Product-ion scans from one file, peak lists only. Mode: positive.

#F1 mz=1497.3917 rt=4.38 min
111.044 (71) | 147.044 (100)

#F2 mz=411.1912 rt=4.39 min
349.170 (22) | 411.191 (100)

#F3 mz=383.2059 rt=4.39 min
383.205 (100)

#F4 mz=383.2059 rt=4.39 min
92.025 (51) | 383.204 (100)

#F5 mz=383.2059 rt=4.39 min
92.030 (57) | 383.207 (100)

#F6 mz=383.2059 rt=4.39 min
92.027 (100) | 383.208 (50)

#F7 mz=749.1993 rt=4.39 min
287.054 (89) | 303.049 (100)

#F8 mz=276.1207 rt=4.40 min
205.143 (24) | 207.138 (6) | 208.133 (34) | 236.128 (100) | 237.132 (14) | 249.148 (5) | 253.144 (5) | 254.139 (16) | 276.121 (49)

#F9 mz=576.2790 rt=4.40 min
576.279 (100)

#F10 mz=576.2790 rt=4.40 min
576.274 (100)

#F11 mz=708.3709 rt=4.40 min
92.028 (63) | 708.369 (100)

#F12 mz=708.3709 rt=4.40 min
92.025 (52) | 92.031 (54) | 708.376 (100)

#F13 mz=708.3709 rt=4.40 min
708.367 (100)

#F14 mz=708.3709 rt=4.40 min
92.029 (75) | 708.364 (100)

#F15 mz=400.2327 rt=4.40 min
376.175 (75) | 400.233 (100)

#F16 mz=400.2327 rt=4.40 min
383.206 (100)

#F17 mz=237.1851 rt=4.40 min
237.185 (100)

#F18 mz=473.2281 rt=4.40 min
297.206 (25) | 348.180 (35) | 423.183 (19) | 424.189 (4) | 425.180 (22) | 426.178 (7) | 427.179 (6) | 460.197 (19) | 473.228 (100)

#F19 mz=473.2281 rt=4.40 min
70.066 (17) | 116.070 (19) | 473.226 (100)

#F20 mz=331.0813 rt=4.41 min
331.081 (100)

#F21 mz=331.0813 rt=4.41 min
92.028 (8) | 316.057 (37) | 331.081 (100)

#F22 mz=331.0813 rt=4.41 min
316.057 (39) | 331.081 (100)

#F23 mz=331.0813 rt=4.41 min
316.059 (39) | 331.082 (100)

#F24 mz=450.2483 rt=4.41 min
432.270 (27) | 450.249 (100)

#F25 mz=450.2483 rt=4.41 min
98.060 (65) | 116.070 (80) | 450.248 (100)

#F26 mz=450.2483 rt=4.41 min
98.060 (49) | 116.071 (73) | 450.247 (100)

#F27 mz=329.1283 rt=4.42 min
92.029 (7) | 98.984 (5) | 314.105 (5) | 329.128 (100)

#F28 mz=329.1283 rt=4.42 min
98.984 (6) | 314.105 (5) | 329.127 (100)

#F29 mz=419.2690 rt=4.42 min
329.129 (30) | 330.132 (7) | 337.155 (100) | 338.158 (21) | 419.270 (22)

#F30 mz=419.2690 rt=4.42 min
92.027 (10) | 293.164 (15) | 419.269 (100)

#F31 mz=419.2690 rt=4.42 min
293.164 (18) | 419.269 (100)

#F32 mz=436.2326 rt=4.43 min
436.232 (100)

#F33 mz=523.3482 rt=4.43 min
281.151 (44) | 282.158 (13) | 462.214 (89) | 463.217 (27) | 466.212 (16) | 523.348 (100)

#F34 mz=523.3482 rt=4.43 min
81.070 (100) | 95.086 (57) | 307.264 (78) | 325.274 (55)

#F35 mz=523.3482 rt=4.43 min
81.070 (100) | 95.086 (51) | 109.101 (53) | 307.264 (57)

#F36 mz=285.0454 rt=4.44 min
285.046 (100)

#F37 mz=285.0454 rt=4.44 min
79.022 (43) | 163.040 (100)

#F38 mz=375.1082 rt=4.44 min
285.046 (100) | 286.044 (14) | 288.042 (68) | 289.041 (10) | 324.053 (32) | 375.108 (93)

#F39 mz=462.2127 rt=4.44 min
285.046 (100) | 286.044 (14) | 288.042 (68) | 289.041 (10) | 324.053 (32) | 375.109 (90) | 376.112 (20) | 397.091 (33) | 462.214 (82)

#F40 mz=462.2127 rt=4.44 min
444.203 (100) | 462.213 (43)

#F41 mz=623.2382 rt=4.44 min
335.080 (43) | 374.087 (34) | 553.191 (100) | 554.195 (32) | 623.239 (92)

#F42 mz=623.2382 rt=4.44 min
92.027 (31) | 174.091 (89) | 623.236 (100)

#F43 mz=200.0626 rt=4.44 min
161.056 (28) | 181.569 (64) | 200.063 (100)

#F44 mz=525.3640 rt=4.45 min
255.196 (35) | 263.163 (27) | 281.152 (24) | 282.160 (30) | 286.238 (30) | 440.245 (77) | 441.247 (23) | 508.219 (27) | 525.364 (100)

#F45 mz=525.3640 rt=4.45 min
81.071 (100) | 95.086 (75) | 137.134 (51) | 149.133 (57) | 345.300 (60)

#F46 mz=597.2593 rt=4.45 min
389.251 (20) | 569.186 (56) | 570.185 (11) | 571.190 (6) | 586.214 (25) | 587.215 (8) | 591.168 (15) | 592.171 (5) | 597.260 (100)

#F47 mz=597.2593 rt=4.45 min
110.096 (100) | 174.091 (17) | 445.211 (18) | 597.258 (94)

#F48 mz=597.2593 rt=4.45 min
92.028 (38) | 110.096 (100) | 597.260 (82)

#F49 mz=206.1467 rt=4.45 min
161.056 (28) | 200.063 (100) | 201.061 (11) | 206.147 (68)

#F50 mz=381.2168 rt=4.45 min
200.063 (7) | 205.143 (41) | 206.147 (5) | 222.170 (16) | 227.125 (100) | 228.129 (10) | 250.201 (12) | 381.217 (5)

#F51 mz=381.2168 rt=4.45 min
123.055 (100) | 381.217 (74)

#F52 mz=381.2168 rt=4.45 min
92.028 (77) | 123.055 (100) | 381.215 (74)

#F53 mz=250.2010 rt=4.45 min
92.029 (100)

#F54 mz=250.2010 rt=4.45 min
92.029 (100) | 180.984 (71)

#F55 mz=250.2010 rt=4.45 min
92.028 (100)

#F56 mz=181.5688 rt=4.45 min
161.056 (43) | 181.569 (100)

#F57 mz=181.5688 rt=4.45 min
61.011 (20) | 79.022 (12) | 84.960 (8) | 112.967 (5) | 116.972 (7) | 117.003 (15) | 139.988 (4) | 149.056 (5) | 158.972 (4) | 159.007 (100)

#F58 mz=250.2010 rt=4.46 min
92.027 (100)

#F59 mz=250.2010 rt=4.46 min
79.021 (100)

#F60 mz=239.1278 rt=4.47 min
237.568 (10) | 239.128 (100)

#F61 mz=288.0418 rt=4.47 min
232.560 (49) | 251.054 (86) | 251.556 (20) | 256.517 (27) | 269.548 (100) | 270.547 (11) | 285.046 (22) | 288.042 (89)

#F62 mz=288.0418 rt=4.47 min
79.022 (100)

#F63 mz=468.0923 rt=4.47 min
429.085 (100) | 430.086 (14) | 468.092 (39)

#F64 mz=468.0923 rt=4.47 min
147.045 (71) | 287.055 (100) | 390.079 (59)

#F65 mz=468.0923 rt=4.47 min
147.044 (73) | 287.056 (94) | 390.078 (100)

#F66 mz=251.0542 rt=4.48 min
232.560 (57) | 251.054 (100)

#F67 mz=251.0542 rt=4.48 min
79.022 (100) | 159.005 (38) | 168.009 (93) | 186.929 (45)

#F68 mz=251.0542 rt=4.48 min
79.021 (100) | 92.028 (63) | 159.004 (64) | 168.008 (94) | 186.927 (38)

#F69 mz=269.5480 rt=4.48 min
232.560 (49) | 251.054 (86) | 251.556 (20) | 256.517 (27) | 269.548 (100)

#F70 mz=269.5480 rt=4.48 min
62.019 (9) | 79.022 (100) | 209.965 (12) | 241.973 (7)

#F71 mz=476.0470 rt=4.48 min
251.054 (10) | 288.042 (10) | 298.239 (7) | 303.087 (100) | 304.091 (18) | 363.182 (4) | 435.020 (3) | 439.060 (5) | 460.075 (4) | 476.047 (9)

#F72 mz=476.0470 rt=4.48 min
92.026 (16) | 435.021 (100)

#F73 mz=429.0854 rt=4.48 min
429.086 (100)

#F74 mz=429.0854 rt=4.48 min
92.025 (17) | 147.044 (55) | 287.055 (100) | 361.023 (22) | 390.078 (61)

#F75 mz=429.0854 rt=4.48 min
92.030 (37) | 147.044 (74) | 287.056 (100) | 390.076 (37)

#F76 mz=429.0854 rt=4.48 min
147.044 (48) | 287.055 (100)

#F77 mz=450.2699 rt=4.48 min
275.106 (87) | 450.270 (100)

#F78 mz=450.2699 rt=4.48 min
92.025 (100) | 92.032 (37)

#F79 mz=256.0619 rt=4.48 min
239.128 (100) | 240.131 (13) | 256.062 (24)

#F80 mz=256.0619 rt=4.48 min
79.022 (13) | 116.006 (22) | 133.102 (13) | 133.960 (100) | 149.955 (20) | 151.970 (30) | 167.965 (12) | 177.950 (35) | 179.107 (12) | 195.960 (81)

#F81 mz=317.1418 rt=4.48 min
239.128 (100) | 240.131 (13) | 256.062 (24) | 284.186 (17) | 317.143 (43)

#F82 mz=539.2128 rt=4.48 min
539.211 (100)

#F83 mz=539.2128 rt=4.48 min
145.029 (34) | 177.055 (100)

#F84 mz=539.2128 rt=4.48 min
145.029 (29) | 177.055 (100)

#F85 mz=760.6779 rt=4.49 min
429.086 (20) | 430.088 (3) | 475.575 (4) | 741.204 (100) | 741.704 (7) | 742.208 (40) | 743.210 (12) | 744.213 (2) | 760.680 (12)

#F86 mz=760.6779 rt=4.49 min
474.127 (100)

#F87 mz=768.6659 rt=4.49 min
429.085 (100) | 430.086 (14) | 475.575 (16) | 741.704 (29) | 760.176 (94) | 760.680 (50) | 761.177 (38) | 763.183 (38) | 764.186 (17) | 768.667 (29)

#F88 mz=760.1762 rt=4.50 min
429.085 (100) | 430.086 (14) | 741.704 (29) | 760.176 (94)

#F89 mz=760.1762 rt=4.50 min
287.055 (88) | 474.127 (96) | 617.147 (93) | 617.646 (100)

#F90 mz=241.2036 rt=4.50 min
241.204 (100)

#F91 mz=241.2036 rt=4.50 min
58.066 (5) | 84.960 (88) | 102.970 (13) | 120.981 (3) | 152.989 (3) | 162.973 (28) | 180.984 (100) | 198.994 (19) | 204.000 (5) | 241.203 (2)

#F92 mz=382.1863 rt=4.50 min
329.175 (33) | 330.179 (6) | 333.170 (43) | 334.173 (8) | 337.165 (100) | 338.167 (15) | 363.180 (19) | 367.175 (22) | 382.186 (92)

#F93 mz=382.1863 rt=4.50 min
70.066 (97) | 116.071 (34) | 322.165 (100) | 350.160 (77) | 382.188 (79)

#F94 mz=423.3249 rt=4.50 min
423.325 (100)

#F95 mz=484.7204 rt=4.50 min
423.325 (22) | 424.328 (8) | 441.335 (5) | 464.207 (9) | 465.209 (2) | 466.227 (9) | 469.330 (100) | 470.334 (36) | 471.337 (7) | 484.721 (21)

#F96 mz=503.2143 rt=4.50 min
85.029 (54) | 92.026 (69) | 97.029 (34) | 98.975 (29) | 116.986 (28) | 176.989 (100) | 194.999 (90) | 237.010 (38)

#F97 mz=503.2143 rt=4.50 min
92.025 (31) | 92.031 (25) | 110.096 (17) | 136.112 (42) | 503.216 (100)

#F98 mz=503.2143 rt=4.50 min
85.029 (61) | 92.029 (55) | 176.989 (83) | 195.000 (100)

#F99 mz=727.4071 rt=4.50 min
63.998 (3) | 79.022 (100) | 121.101 (3) | 135.117 (2) | 423.326 (6) | 469.330 (11)

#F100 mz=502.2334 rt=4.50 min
325.131 (62) | 405.351 (88) | 406.355 (25) | 498.240 (11) | 502.234 (100)

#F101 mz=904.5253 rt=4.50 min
325.131 (33) | 405.351 (46) | 502.234 (53) | 550.322 (31) | 689.425 (71) | 690.429 (36) | 707.436 (100) | 708.439 (46) | 785.450 (40) | 904.525 (66)

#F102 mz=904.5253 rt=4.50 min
423.362 (100)

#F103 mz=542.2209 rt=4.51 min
423.325 (100) | 424.328 (35) | 441.335 (25) | 464.207 (39) | 465.209 (10) | 466.227 (38) | 484.721 (93) | 485.723 (19) | 528.367 (16) | 542.221 (57)

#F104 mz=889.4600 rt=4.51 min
63.998 (4) | 79.022 (100) | 423.324 (5) | 469.331 (6)

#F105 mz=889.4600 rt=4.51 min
79.022 (100) | 469.328 (5)

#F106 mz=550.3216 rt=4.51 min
325.131 (62) | 405.351 (88) | 406.355 (25) | 498.240 (11) | 502.234 (100) | 541.240 (44) | 541.742 (28) | 550.322 (60)

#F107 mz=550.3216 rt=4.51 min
221.190 (100)

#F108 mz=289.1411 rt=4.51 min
176.009 (42) | 191.978 (20) | 204.001 (36) | 219.011 (21) | 219.973 (33) | 236.976 (21) | 240.988 (100) | 256.960 (34) | 271.061 (27) | 273.963 (33)

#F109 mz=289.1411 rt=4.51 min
289.140 (100)

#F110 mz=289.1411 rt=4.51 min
92.026 (78) | 289.141 (100)

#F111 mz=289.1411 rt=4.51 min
289.141 (100)

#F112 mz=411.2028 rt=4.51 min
382.186 (100) | 383.190 (24) | 411.203 (99)

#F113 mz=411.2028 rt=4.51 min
157.065 (9) | 175.075 (60) | 213.127 (22) | 231.138 (100) | 249.148 (21)

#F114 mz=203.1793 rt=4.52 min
203.179 (100)

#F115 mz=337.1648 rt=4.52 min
271.060 (100) | 272.064 (16) | 318.079 (2) | 337.165 (10)

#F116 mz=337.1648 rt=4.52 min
92.029 (3) | 93.070 (3) | 121.065 (100) | 135.081 (6)

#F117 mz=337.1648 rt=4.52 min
93.070 (4) | 121.065 (100) | 135.081 (4) | 199.097 (4)

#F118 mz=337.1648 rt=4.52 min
93.070 (4) | 121.065 (100)
